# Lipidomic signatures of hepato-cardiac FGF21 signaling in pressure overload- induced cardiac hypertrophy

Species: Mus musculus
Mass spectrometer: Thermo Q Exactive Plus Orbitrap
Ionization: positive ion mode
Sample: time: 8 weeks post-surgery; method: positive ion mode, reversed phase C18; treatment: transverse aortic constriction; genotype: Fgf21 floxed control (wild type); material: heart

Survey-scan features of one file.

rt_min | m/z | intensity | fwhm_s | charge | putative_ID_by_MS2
5.56 | 208.145 | 1.8e6 | 51 | - |
5.59 | 764.524 | 1.4e7 | 9 | 1 |
5.59 | 814.540 | 5.8e6 | 8 | 1 | C47H77NO8P+
5.59 | 235.192 | 2.5e6 | 70 | - |
5.62 | 738.508 | 2.3e6 | 9 | - | PE 36:5, C41H72NO8P [M+H]+
5.69 | 790.540 | 8.3e6 | 9 | 1 |
5.69 | 776.524 | 4.4e6 | 11 | 1 |
5.69 | 816.592 | 1.3e6 | 9 | 1 |
5.71 | 264.218 | 2.1e6 | 26 | - |
5.74 | 744.555 | 9.5e6 | 7 | 1 | C41H79NO8P+
5.74 | 794.571 | 2.8e6 | 9 | 1 |
5.74 | 776.560 | 1.8e6 | 7 | - | C45H79NO7P+
5.81 | 703.577 | 1.6e8 | 8 | 1 |
5.84 | 806.565 | 2.7e9 | 10 | 1 |
5.84 | 184.073 | 4.6e7 | 12 | - | C5H15NO4P+
5.84 | 740.524 | 8.2e6 | 10 | 1 | PE 36:4, C41H74NO8P [M+H]+
5.84 | 651.535 | 2.0e6 | 10 | 1 |
5.84 | 201.766 | 1.6e6 | 6 | - |
5.84 | 790.577 | 1.4e6 | 12 | 1 | PC O-38:7, C46H80NO7P [M+H]+
5.88 | 369.352 | 4.0e6 | 10 | 1 | C27H45+
5.91 | 772.529 | 2.8e7 | 8 | 1 | C45H75NO7P+
5.97 | 706.539 | 7.8e6 | 9 | 1 | PC 30:0, C38H76NO8P [M+H]+
5.97 | 770.571 | 5.6e6 | 15 | 1 | C43H81NO8P+
5.97 | 828.551 | 2.3e6 | 25 | 1 |
5.97 | 778.576 | 1.2e6 | 11 | 1 |
6.00 | 746.513 | 1.4e6 | 9 | - |
6.03 | 832.585 | 1.3e8 | 13 | 1 | PC 40:7, C48H82NO8P [M+H]+
6.03 | 854.568 | 1.2e6 | 8 | - |
6.10 | 729.592 | 9.5e6 | 10 | 1 | SM 36:2;O2, C41H81N2O6P [M+H]+
6.10 | 190.134 | 2.0e6 | 37 | - |
6.13 | 836.545 | 4.4e7 | 10 | 1 | PS 40:6, C46H78NO10P [M+H]+
6.13 | 951.645 | 3.6e6 | 8 | 1 |
6.13 | 202.144 | 1.7e6 | 14 | - |
6.16 | 734.513 | 2.9e6 | 8 | 1 |
6.16 | 651.536 | 2.3e6 | 20 | 1 |
6.16 | 792.554 | 2.1e6 | 8 | - | C45H79NO8P+
6.16 | 264.218 | 1.9e6 | 67 | - |
6.20 | 766.576 | 2.4e6 | 8 | 1 | C44H81NO7P+
6.23 | 732.555 | 3.0e7 | 14 | 1 |
6.26 | 764.524 | 8.8e8 | 10 | 1 | PE 38:6, C43H74NO8P [M+H]+
6.26 | 627.536 | 5.5e7 | 8 | 1 |
6.26 | 904.592 | 1.5e7 | 8 | 1 |
6.26 | 858.601 | 1.2e7 | 8 | 1 | PC 42:8, C50H84NO8P [M+H]+
6.26 | 887.565 | 1.1e7 | 8 | 1 |
6.26 | 623.504 | 1.0e7 | 8 | 1 |
6.26 | 879.623 | 8.8e6 | 10 | 1 |
6.26 | 946.639 | 4.2e6 | 8 | 1 |
6.26 | 1002.665 | 3.6e6 | 8 | 1 |
6.29 | 782.568 | 1.2e9 | 10 | 1 |
6.36 | 722.513 | 5.7e6 | 8 | 1 |
6.36 | 748.529 | 3.6e6 | 10 | - |
6.36 | 760.530 | 1.1e6 | 10 | - |
6.39 | 808.584 | 3.3e8 | 12 | 1 |
6.43 | 790.539 | 3.1e8 | 8 | 1 |
6.43 | 649.520 | 3.6e6 | 8 | 1 |
6.43 | 905.639 | 3.5e6 | 10 | 1 |
6.46 | 705.592 | 1.7e7 | 8 | 1 | SM 34:0;O2, C39H81N2O6P [M+H]+
6.46 | 820.585 | 1.5e7 | 10 | 1 | C47H83NO8P+
6.49 | 603.535 | 9.3e6 | 10 | 1 | C39H71O4+
6.49 | 880.592 | 1.6e6 | 8 | 1 | PI 36:2, C45H83O13P [M+NH4]+
6.49 | 863.566 | 1.6e6 | 8 | - |
6.52 | 790.574 | 2.6e8 | 10 | 1 | PC O-38:7, C46H80NO7P [M+H]+
6.52 | 834.602 | 6.8e6 | 13 | 1 | PC 40:6, C48H84NO8P [M+H]+
6.55 | 758.566 | 1.1e9 | 12 | 1 | C42H81NO8P+
6.55 | 577.520 | 2.8e7 | 12 | 1 | C37H69O4+
6.55 | 184.074 | 2.6e7 | 19 | 1 |
6.55 | 766.559 | 4.7e6 | 12 | 1 |
6.55 | 749.534 | 2.7e6 | 12 | 1 |
6.58 | 864.633 | 2.4e6 | 15 | 1 |
6.58 | 780.553 | 1.9e6 | 13 | 1 |
6.62 | 812.544 | 2.7e6 | 15 | 1 |
6.65 | 724.529 | 3.7e6 | 10 | 1 |
6.68 | 816.556 | 6.6e6 | 8 | 1 |
6.68 | 838.561 | 2.0e6 | 12 | 1 |
6.71 | 820.586 | 8.0e7 | 10 | 1 | C47H83NO8P+
6.71 | 740.524 | 7.3e7 | 10 | 1 | PE 36:4, C41H74NO8P [M+H]+
6.71 | 816.591 | 2.6e7 | 10 | 1 | PC O-40:8, C48H82NO7P [M+H]+
6.71 | 717.592 | 1.5e7 | 10 | 1 | SM 35:1;O2, C40H81N2O6P [M+H]+
6.71 | 855.623 | 2.0e6 | 10 | - |
6.75 | 784.585 | 2.5e8 | 12 | 1 |
6.75 | 651.536 | 3.7e6 | 12 | 1 |
6.75 | 965.660 | 2.4e6 | 13 | 1 |
6.75 | 867.587 | 2.1e6 | 12 | 1 |
6.75 | 850.561 | 1.6e6 | 12 | 1 |
6.75 | 909.634 | 1.2e6 | 11 | 1 |
6.81 | 846.602 | 1.4e6 | 13 | 1 |
6.84 | 720.555 | 7.7e6 | 13 | 1 | PC 31:0, C39H78NO8P [M+H]+
6.84 | 788.545 | 1.7e6 | 15 | 1 |
6.87 | 792.591 | 6.4e7 | 13 | 1 | PC O-38:6, C46H82NO7P [M+H]+
6.87 | 604.539 | 1.5e6 | 22 | - |
6.90 | 766.540 | 5.4e7 | 13 | 1 | PE 38:5, C43H76NO8P [M+H]+
6.90 | 778.540 | 4.7e6 | 9 | 1 |
6.90 | 881.640 | 1.5e6 | 9 | 1 |
6.97 | 629.551 | 3.5e6 | 8 | 1 |
6.97 | 263.212 | 2.4e6 | 66 | - |
6.97 | 293.253 | 1.8e6 | 80 | - |
7.00 | 792.556 | 5.3e6 | 8 | 1 | C45H79NO8P+
7.00 | 831.623 | 1.6e6 | 10 | - |
7.03 | 716.524 | 5.1e7 | 10 | 1 | PE 34:2, C39H74NO8P [M+H]+
7.03 | 808.586 | 4.6e7 | 11 | 1 |
7.03 | 818.607 | 1.1e7 | 11 | 1 |
7.03 | 1464.045 | 3.5e6 | 8 | - |
7.03 | 250.203 | 2.0e6 | 65 | - |
7.03 | 743.609 | 1.8e6 | 8 | - | SM 37:2;O2, C42H83N2O6P [M+H]+
7.03 | 812.609 | 1.1e6 | 10 | - |
7.07 | 748.528 | 4.1e8 | 9 | 1 |
7.07 | 766.575 | 3.7e7 | 9 | 1 | C44H81NO7P+
7.07 | 1496.049 | 6.7e6 | 8 | 1 |
7.07 | 863.629 | 5.2e6 | 9 | 1 |
7.07 | 603.536 | 3.1e6 | 22 | - | C39H72O5 [M+H-H2O]+
7.07 | 266.284 | 2.6e6 | 9 | - |
7.07 | 607.509 | 2.6e6 | 9 | - |
7.07 | 364.261 | 2.3e6 | 9 | - |
7.07 | 385.274 | 2.2e6 | 9 | - | C25H37O3+
7.07 | 214.155 | 1.7e6 | 57 | - |
7.07 | 508.283 | 1.4e6 | 9 | - |
7.07 | 770.511 | 1.4e6 | 13 | 1 |
7.10 | 228.171 | 9.9e6 | 59 | - |
7.10 | 746.572 | 6.1e6 | 19 | 1 |
7.16 | 235.192 | 2.4e6 | 24 | - |
7.19 | 778.540 | 4.0e7 | 9 | 1 | PE 39:6, C44H76NO8P [M+H]+
7.19 | 264.218 | 2.2e6 | 40 | - |
7.22 | 742.540 | 2.9e7 | 11 | 1 | PE 36:3, C41H76NO8P [M+H]+
7.25 | 774.544 | 1.6e8 | 12 | 1 | C45H77NO7P+
7.25 | 796.586 | 1.9e7 | 12 | 1 | C45H83NO8P+
7.25 | 810.602 | 8.1e6 | 15 | 1 |
7.25 | 242.186 | 5.1e6 | 61 | - |
7.25 | 241.202 | 4.3e6 | 63 | 1 |
7.25 | 261.196 | 2.7e6 | 64 | - |
7.25 | 235.192 | 2.5e6 | 25 | - |
7.25 | 804.591 | 2.4e6 | 13 | 1 |
7.25 | 221.176 | 2.2e6 | 64 | - | C12H21N4+
7.25 | 237.207 | 1.5e6 | 80 | - |
7.25 | 280.250 | 1.3e6 | 80 | - |
7.28 | 256.202 | 8.5e6 | 63 | 1 | C13H26N3O2+
7.28 | 292.213 | 4.5e6 | 63 | - |
7.28 | 253.202 | 2.3e6 | 63 | - |
7.28 | 277.239 | 2.0e6 | 61 | - |
7.28 | 889.645 | 1.9e6 | 10 | 1 |
7.28 | 796.526 | 1.9e6 | 12 | 1 | C45H76NNaO7P+
7.28 | 804.555 | 1.7e6 | 10 | - |
7.28 | 239.187 | 1.7e6 | 105 | - |
7.28 | 304.250 | 1.6e6 | 63 | - |
7.28 | 240.171 | 1.6e6 | 107 | - |
7.28 | 247.181 | 1.6e6 | 63 | - |
7.28 | 257.186 | 1.5e6 | 65 | - |
7.28 | 164.118 | 1.4e6 | 63 | - |
7.28 | 255.170 | 1.4e6 | 66 | - |
7.28 | 278.223 | 1.3e6 | 63 | - |
7.28 | 229.174 | 1.3e6 | 59 | - |
7.28 | 253.155 | 1.3e6 | 64 | - |
7.28 | 259.181 | 1.2e6 | 65 | - |
7.28 | 231.149 | 1.2e6 | 63 | - |
7.28 | 293.222 | 1.1e6 | 82 | - |
7.32 | 250.191 | 7.1e6 | 63 | - |
7.32 | 248.176 | 3.4e6 | 80 | - |
7.32 | 822.602 | 3.3e6 | 11 | 1 | C47H85NO8P+
7.32 | 227.187 | 1.2e6 | 67 | - |
7.35 | 197.129 | 2.2e6 | 66 | - | C10H17N2O2+
7.35 | 229.155 | 1.7e6 | 63 | - |
7.35 | 208.133 | 1.2e6 | 107 | - |
7.38 | 260.212 | 2.9e6 | 80 | - | C16H26N3+
7.38 | 213.160 | 2.4e6 | 80 | - |
7.38 | 190.134 | 2.1e6 | 53 | - |
7.38 | 243.170 | 1.7e6 | 63 | - |
7.41 | 236.176 | 2.7e7 | 63 | - | C13H22N3O+
7.41 | 766.540 | 1.3e7 | 17 | 1 | C43H77NO8P+
7.41 | 292.249 | 1.1e7 | 80 | - |
7.41 | 750.545 | 1.0e7 | 9 | 1 |
7.41 | 270.218 | 4.6e6 | 63 | - | C14H28N3O2+
7.41 | 277.202 | 4.3e6 | 63 | 1 |
7.41 | 284.233 | 3.2e6 | 61 | - |
7.41 | 185.129 | 2.2e6 | 49 | - |
7.41 | 252.171 | 1.9e6 | 63 | - |
7.41 | 208.145 | 1.8e6 | 86 | - |
7.41 | 238.163 | 1.5e6 | 78 | - |
7.44 | 222.160 | 3.1e7 | 63 | 1 | C12H20N3O+
7.44 | 742.576 | 1.4e7 | 15 | 1 | PC O-34:3, C42H80NO7P [M+H]+
7.44 | 168.138 | 9.5e6 | 107 | - | C10H18NO+
7.44 | 194.165 | 7.0e6 | 80 | - | C11H20N3+
7.44 | 238.155 | 3.3e6 | 61 | 1 |
7.44 | 185.165 | 2.7e6 | 80 | - | C10H21N2O+
7.44 | 248.212 | 2.0e6 | 63 | - |
7.44 | 215.176 | 2.0e6 | 80 | - |
7.44 | 253.166 | 1.8e6 | 59 | - |
7.44 | 283.249 | 1.7e6 | 65 | - |
7.44 | 215.139 | 1.4e6 | 107 | - |
7.44 | 165.102 | 1.3e6 | 103 | - |
7.44 | 267.218 | 1.3e6 | 65 | - |
7.44 | 177.124 | 1.3e6 | 53 | - |
7.44 | 186.124 | 1.3e6 | 42 | - |
7.44 | 195.186 | 1.2e6 | 80 | - |
7.44 | 265.191 | 1.1e6 | 80 | - |
7.44 | 263.175 | 1.1e6 | 64 | - |
7.44 | 254.223 | 1.1e6 | 78 | - |
7.44 | 251.195 | 1.0e6 | 61 | - |
7.50 | 212.176 | 1.8e6 | 64 | - |
7.50 | 255.218 | 1.6e6 | 63 | - |
7.50 | 240.207 | 1.2e6 | 63 | - |
7.53 | 804.592 | 4.0e6 | 11 | 1 | C47H83NO7P+
7.57 | 772.587 | 2.6e7 | 10 | 1 | C43H83NO8P+
7.57 | 794.608 | 1.3e7 | 10 | 1 |
7.57 | 768.592 | 5.8e6 | 17 | 1 | PC O-36:4, C44H82NO7P [M+H]+
7.57 | 776.561 | 2.6e6 | 10 | 1 |
7.57 | 800.560 | 1.2e6 | 8 | - |
7.60 | 810.603 | 1.2e7 | 10 | 1 |
7.60 | 856.582 | 2.2e6 | 26 | - | C48H84NO8P [M+Na]+
7.63 | 724.529 | 3.4e7 | 12 | 1 |
7.63 | 837.592 | 3.3e6 | 12 | - |
7.67 | 834.597 | 2.5e9 | 12 | 1 | C48H85NO8P+
7.67 | 184.073 | 4.1e7 | 14 | 1 |
7.70 | 731.608 | 4.4e7 | 12 | 1 | SM 36:1;O2, C41H83N2O6P [M+H]+
7.73 | 744.592 | 5.6e6 | 16 | 1 |
7.73 | 754.539 | 5.0e6 | 10 | 1 | PE 37:4, C42H76NO8P [M+H]+
7.73 | 857.586 | 1.0e6 | 26 | - |
7.76 | 750.544 | 4.4e7 | 10 | 1 |
7.76 | 860.616 | 1.1e7 | 12 | 1 |
7.76 | 768.556 | 1.5e6 | 10 | - |
7.80 | 762.544 | 3.7e6 | 10 | - | C44H77NO7P+
7.83 | 734.571 | 2.6e8 | 14 | 1 |
7.83 | 790.774 | 5.5e6 | 12 | 1 |
7.83 | 789.768 | 3.5e6 | 12 | - |
7.83 | 1468.133 | 2.9e6 | 10 | 1 |
7.83 | 780.556 | 1.5e6 | 12 | - |
7.86 | 756.552 | 1.1e6 | 14 | - |
7.90 | 185.165 | 2.3e6 | 31 | - | C10H21N2O+
7.90 | 770.607 | 2.1e6 | 14 | 1 |
7.90 | 235.192 | 2.1e6 | 33 | - | C13H23N4+
7.90 | 267.254 | 1.3e6 | 33 | - |
7.93 | 776.560 | 6.0e6 | 13 | 1 |
7.93 | 306.265 | 4.2e6 | 33 | - |
7.93 | 250.203 | 1.7e6 | 29 | - |
7.93 | 221.176 | 1.7e6 | 31 | - | C12H21N4+
7.93 | 293.253 | 1.5e6 | 31 | - |
7.93 | 252.123 | 1.4e6 | 31 | - |
7.93 | 243.170 | 1.2e6 | 31 | - |
7.93 | 682.542 | 1.2e6 | 10 | - |
7.93 | 278.223 | 1.1e6 | 31 | - |
7.93 | 167.126 | 1.0e6 | 33 | - |
8.02 | 700.529 | 1.3e7 | 11 | 1 |
8.02 | 782.568 | 2.5e6 | 17 | 1 | C42H82NNaO8P+
8.05 | 757.625 | 1.5e7 | 13 | 1 | SM 38:2;O2, C43H85N2O6P [M+H]+
8.09 | 730.540 | 2.6e6 | 12 | 1 |
8.09 | 798.601 | 1.2e6 | 12 | - |
8.12 | 760.583 | 7.4e8 | 14 | 1 | PC 34:1, C42H82NO8P [M+H]+
8.12 | 762.545 | 1.4e7 | 10 | 1 |
8.12 | 752.561 | 3.0e6 | 10 | 1 |
8.12 | 820.586 | 1.6e6 | 12 | 1 | C47H83NO8P+
8.15 | 783.638 | 1.3e6 | 12 | 1 | SM 40:3;O2, C45H87N2O6P [M+H]+
8.18 | 520.509 | 1.3e6 | 8 | - | Cer 34:1;O2, C34H67NO3 [M+H-H2O]+
8.22 | 726.544 | 4.2e6 | 18 | 1 |
8.22 | 758.572 | 1.3e6 | 33 | - | C42H81NO8P+
8.25 | 907.632 | 1.3e6 | 14 | 1 |
8.28 | 792.554 | 1.1e9 | 12 | 1 |
8.28 | 810.600 | 9.1e8 | 12 | 1 | PC 38:4, C46H84NO8P [M+H]+
8.28 | 651.536 | 1.1e7 | 12 | 1 |
8.31 | 907.654 | 1.0e7 | 16 | 1 |
8.38 | 836.616 | 1.7e8 | 14 | 1 |
8.38 | 818.569 | 1.1e7 | 10 | 1 |
8.38 | 809.655 | 1.1e6 | 12 | - |
8.45 | 750.545 | 5.2e6 | 15 | 1 |
8.48 | 264.218 | 1.9e6 | 14 | - |
8.51 | 848.617 | 6.5e6 | 13 | 1 | C49H87NO8P+
8.57 | 605.551 | 1.9e6 | 13 | 1 | C39H73O4+
8.57 | 733.624 | 1.8e6 | 11 | 1 | SM 36:0;O2, C41H85N2O6P [M+H]+
8.64 | 786.599 | 6.6e8 | 13 | 1 | C44H85NO8P+
8.64 | 818.607 | 2.2e7 | 11 | 1 | PC O-40:7, C48H84NO7P [M+H]+
8.64 | 794.608 | 1.1e6 | 9 | - |
8.67 | 718.540 | 8.1e6 | 15 | 1 | PE 34:1, C39H76NO8P [M+H]+
8.67 | 808.584 | 2.6e6 | 17 | 1 |
8.73 | 813.621 | 4.2e6 | 17 | 1 |
8.76 | 738.544 | 1.6e6 | 11 | 1 |
8.80 | 778.555 | 1.4e7 | 10 | 1 |
8.80 | 663.455 | 6.7e6 | 11 | 1 |
8.80 | 722.529 | 3.2e6 | 10 | 1 |
8.80 | 790.555 | 1.2e6 | 10 | - |
8.86 | 848.618 | 6.0e7 | 13 | 1 | C49H87NO8P+
8.86 | 341.305 | 1.1e6 | 9 | - |
8.89 | 768.554 | 4.0e8 | 11 | 1 |
8.89 | 745.624 | 1.7e7 | 13 | 1 | SM 37:1;O2, C42H85N2O6P [M+H]+
8.89 | 883.655 | 9.8e6 | 11 | 1 |
8.89 | 627.536 | 5.8e6 | 11 | 1 |
8.89 | 764.561 | 1.1e6 | 9 | - |
8.92 | 771.639 | 1.7e6 | 13 | 1 |
8.95 | 718.576 | 4.4e6 | 13 | 1 | PC O-32:1, C40H80NO7P [M+H]+
8.95 | 790.537 | 1.5e6 | 21 | - |
8.99 | 794.571 | 4.1e7 | 12 | 1 | PE 40:5, C45H80NO8P [M+H]+
8.99 | 909.671 | 1.3e6 | 12 | 1 |
9.05 | 748.587 | 2.2e6 | 19 | 1 | PC 33:0, C41H82NO8P [M+H]+
9.08 | 806.571 | 4.3e6 | 15 | 1 | C46H81NO8P+
9.12 | 634.542 | 1.6e6 | 9 | - |
9.17 | 820.623 | 3.5e6 | 21 | 1 | PC O-40:6, C48H86NO7P [M+H]+
9.21 | 862.633 | 4.0e6 | 13 | 1 | PC 42:6, C50H88NO8P [M+H]+
9.21 | 766.537 | 1.5e6 | 9 | - |
9.24 | 744.590 | 1.9e7 | 13 | 1 |
9.24 | 859.655 | 3.7e6 | 11 | 1 |
9.27 | 744.556 | 1.2e8 | 11 | 1 |
9.27 | 836.617 | 4.4e7 | 13 | 1 |
9.27 | 184.074 | 3.6e6 | 15 | - |
9.27 | 603.536 | 2.1e6 | 11 | 1 |
9.27 | 1489.104 | 1.4e6 | 8 | - |
9.27 | 790.612 | 1.1e6 | 15 | 1 |
9.30 | 774.603 | 1.0e7 | 17 | 1 |
9.30 | 771.639 | 4.0e6 | 13 | 1 | SM 39:2;O2, C44H87N2O6P [M+H]+
9.30 | 770.572 | 1.5e6 | 13 | 1 |
9.33 | 776.560 | 2.4e8 | 11 | 1 | C45H79NO7P+
9.33 | 812.617 | 4.7e7 | 15 | 1 | PC 38:3, C46H86NO8P [M+H]+
9.33 | 752.560 | 3.8e6 | 11 | 1 |
9.33 | 635.541 | 1.4e6 | 11 | - |
9.33 | 294.315 | 1.3e6 | 9 | - |
9.33 | 385.274 | 1.1e6 | 9 | - |
9.37 | 720.591 | 5.8e6 | 17 | 1 | PC O-32:0, C40H82NO7P [M+H]+
9.37 | 891.660 | 3.5e6 | 13 | 1 |
9.37 | 794.607 | 2.5e6 | 15 | 1 | PC O-38:5, C46H84NO7P [M+H]+
9.40 | 802.576 | 4.3e6 | 11 | 1 | C47H81NO7P+
9.40 | 235.192 | 2.7e6 | 102 | - |
9.40 | 798.542 | 1.7e6 | 19 | 1 |
9.40 | 782.570 | 1.1e6 | 11 | - |
9.43 | 534.525 | 3.1e6 | 11 | 1 | Cer 35:1;O2, C35H69NO3 [M+H-H2O]+
9.43 | 552.536 | 2.6e6 | 11 | - | Cer 35:1;O2, C35H69NO3 [M+H]+
9.46 | 806.571 | 2.3e7 | 13 | 1 | C46H81NO8P+
9.58 | 824.618 | 7.4e6 | 15 | 1 | C47H87NO8P+
9.58 | 252.218 | 4.1e6 | 505 | - |
9.58 | 746.607 | 3.7e6 | 23 | 1 |
9.68 | 658.542 | 1.7e6 | 9 | - |
9.71 | 850.634 | 1.1e6 | 19 | 1 |
9.80 | 778.576 | 4.7e6 | 11 | 1 |
9.87 | 770.607 | 1.2e6 | 17 | - |
9.90 | 794.571 | 3.0e7 | 11 | 1 |
9.90 | 816.553 | 1.5e6 | 11 | 1 |
9.90 | 909.671 | 1.3e6 | 9 | 1 |
9.93 | 702.544 | 3.7e6 | 15 | 1 |
9.96 | 770.571 | 6.9e6 | 11 | 1 | C43H81NO8P+
10.02 | 800.618 | 6.1e6 | 17 | 1 | C45H87NO8P+
10.08 | 752.561 | 2.2e7 | 13 | 1 |
10.08 | 774.542 | 1.2e6 | 11 | - |
10.08 | 867.660 | 1.1e6 | 10 | - |
10.12 | 838.634 | 6.3e6 | 15 | 1 |
10.15 | 264.218 | 2.5e6 | 246 | - |
10.21 | 778.576 | 1.5e7 | 11 | 1 |
10.21 | 862.634 | 8.2e6 | 13 | 1 | PC 42:6, C50H88NO8P [M+H]+
10.21 | 782.571 | 4.5e6 | 13 | 1 |
10.24 | 759.639 | 7.4e7 | 13 | 1 | SM 38:1;O2, C43H87N2O6P [M+H]+
10.24 | 235.192 | 2.8e6 | 64 | - |
10.24 | 785.654 | 2.4e6 | 15 | 1 | SM 40:2;O2, C45H89N2O6P [M+H]+
10.27 | 781.621 | 2.0e6 | 15 | 1 |
10.43 | 762.602 | 1.7e7 | 15 | 1 | PC 34:0, C42H84NO8P [M+H]+
10.43 | 820.586 | 1.1e6 | 13 | 1 |
10.58 | 728.560 | 1.2e7 | 13 | 1 |
10.62 | 811.670 | 1.4e7 | 13 | 1 | SM 42:3;O2, C47H91N2O6P [M+H]+
10.62 | 754.576 | 1.2e6 | 13 | - |
10.65 | 758.571 | 1.5e6 | 15 | 1 |
10.68 | 788.617 | 2.0e8 | 17 | 1 | PC 36:1, C44H86NO8P [M+H]+
10.68 | 785.655 | 2.0e7 | 13 | 1 | SM 40:2;O2, C45H89N2O6P [M+H]+
10.68 | 184.074 | 5.7e6 | 15 | - |
10.71 | 790.576 | 1.8e6 | 13 | 1 | C46H81NO7P+
10.71 | 780.592 | 1.2e6 | 12 | 1 |
10.77 | 810.600 | 2.6e6 | 30 | 1 |
10.81 | 796.587 | 3.5e6 | 11 | 1 | C45H83NO8P+
10.87 | 820.587 | 4.4e6 | 13 | 1 | PE 42:6, C47H82NO8P [M+H]+
10.99 | 838.634 | 1.6e6 | 17 | 1 |
11.09 | 720.555 | 1.7e6 | 13 | 1 |
11.14 | 814.633 | 6.2e6 | 23 | 1 | PC 38:2, C46H88NO8P [M+H]+
11.21 | 778.576 | 1.3e6 | 17 | 1 |
11.33 | 773.654 | 1.9e6 | 17 | - | SM 39:1;O2, C44H89N2O6P [M+H]+
11.42 | 746.571 | 7.7e6 | 17 | 1 |
11.67 | 211.192 | 1.1e6 | 280 | - |
11.70 | 796.586 | 1.4e6 | 11 | - |
11.70 | 799.670 | 1.3e6 | 17 | 1 |
11.80 | 773.654 | 8.1e6 | 17 | 1 | SM 39:1;O2, C44H89N2O6P [M+H]+
11.83 | 772.586 | 1.0e6 | 15 | - |
11.98 | 235.192 | 2.7e6 | 43 | - |
12.14 | 177.124 | 1.7e6 | 214 | - |
12.26 | 780.591 | 1.3e6 | 17 | 1 |
12.30 | 804.591 | 1.4e7 | 15 | 1 | C47H83NO7P+
12.30 | 802.634 | 1.6e6 | 28 | 1 |
12.30 | 826.573 | 1.2e6 | 17 | 1 |
12.33 | 799.670 | 3.5e6 | 18 | 1 | SM 41:2;O2, C46H91N2O6P [M+H]+
12.49 | 221.176 | 2.2e6 | 265 | - | C12H21N4+
12.70 | 235.192 | 2.7e6 | 41 | - |
12.82 | 264.218 | 2.2e6 | 30 | - |
13.07 | 730.575 | 1.9e6 | 9 | - |
13.10 | 780.591 | 6.3e6 | 7 | - |
13.10 | 835.667 | 1.4e6 | 7 | - |
13.13 | 813.685 | 1.3e8 | 7 | 1 | SM 42:2;O2, C47H93N2O6P [M+H]+
13.13 | 806.607 | 2.0e6 | 7 | - |
13.16 | 787.669 | 1.9e8 | 7 | 1 |
13.16 | 184.074 | 1.0e7 | 7 | - |
13.16 | 816.720 | 1.7e6 | 18 | 1 |
13.16 | 638.609 | 1.1e6 | 49 | - |
13.19 | 368.425 | 5.3e6 | 33 | 1 | C25H54N+
13.19 | 235.192 | 2.8e6 | 19 | - |
13.19 | 701.620 | 2.2e6 | 17 | 1 |
13.19 | 681.651 | 2.1e6 | 17 | 1 |
13.19 | 809.652 | 2.0e6 | 10 | - |
13.19 | 800.725 | 1.3e6 | 37 | - |
13.22 | 790.634 | 3.6e6 | 8 | 1 | C44H89NO8P+
13.22 | 340.394 | 1.1e6 | 30 | - |
13.26 | 816.649 | 9.3e6 | 11 | 1 | PC 38:1, C46H90NO8P [M+H]+
13.35 | 235.192 | 3.1e6 | 9 | - |
